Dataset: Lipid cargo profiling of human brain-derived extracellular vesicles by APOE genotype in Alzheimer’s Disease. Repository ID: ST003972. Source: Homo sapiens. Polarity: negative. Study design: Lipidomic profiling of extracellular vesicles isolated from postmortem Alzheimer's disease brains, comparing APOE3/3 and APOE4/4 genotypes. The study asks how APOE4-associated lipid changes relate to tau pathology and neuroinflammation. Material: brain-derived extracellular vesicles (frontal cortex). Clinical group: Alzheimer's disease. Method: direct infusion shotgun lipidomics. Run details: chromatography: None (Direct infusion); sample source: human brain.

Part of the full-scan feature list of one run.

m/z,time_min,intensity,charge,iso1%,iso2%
724.529,0.03,1.4e5,-,-,-
781.521,0.03,1.3e5,-,-,-
837.624,0.03,1.1e5,-,-,-
793.505,0.03,1.1e5,-,-,-
838.525,0.03,1.1e5,-,-,-
831.525,0.03,1.1e5,-,-,-
876.590,0.03,1.0e5,-,-,-
784.513,0.03,1.0e5,-,-,-
828.506,0.03,9.6e4,-,-,-
824.663,0.03,9.4e4,-,-,-
851.529,0.03,8.5e4,-,-,-
788.581,0.03,8.4e4,-,-,-
772.520,0.03,8.4e4,-,-,-
854.521,0.04,1.3e5,-,-,-
870.660,0.04,9.0e4,-,-,-
828.577,0.04,8.5e4,-,-,-
944.809,0.04,7.8e4,-,-,-
880.611,0.05,1.1e5,-,-,-
820.486,0.06,1.2e5,-,-,-
770.364,0.07,9.8e4,-,-,-
914.542,0.07,8.6e4,-,-,-
843.632,0.08,1.2e5,-,-,-
859.628,0.08,1.2e5,-,-,-
801.566,0.08,8.1e4,-,-,-
742.333,0.09,1.4e5,-,-,-
851.564,0.09,1.2e5,-,-,-
974.788,0.09,1.2e5,-,-,-
830.629,0.09,1.1e5,-,-,-
853.509,0.09,1.0e5,-,-,-
592.362,0.09,9.3e4,-,-,-
736.405,0.09,7.4e4,-,-,-
804.540,0.09,1.4e5,-,-,-
761.554,0.11,1.4e5,-,-,-
916.620,0.11,1.3e5,-,-,-
902.548,0.11,1.2e5,-,-,-
872.640,0.11,1.2e5,-,-,-
723.518,0.11,1.2e5,-,-,-
740.538,0.11,1.1e5,-,-,-
830.554,0.11,1.1e5,-,-,-
879.671,0.11,1.1e5,-,-,-
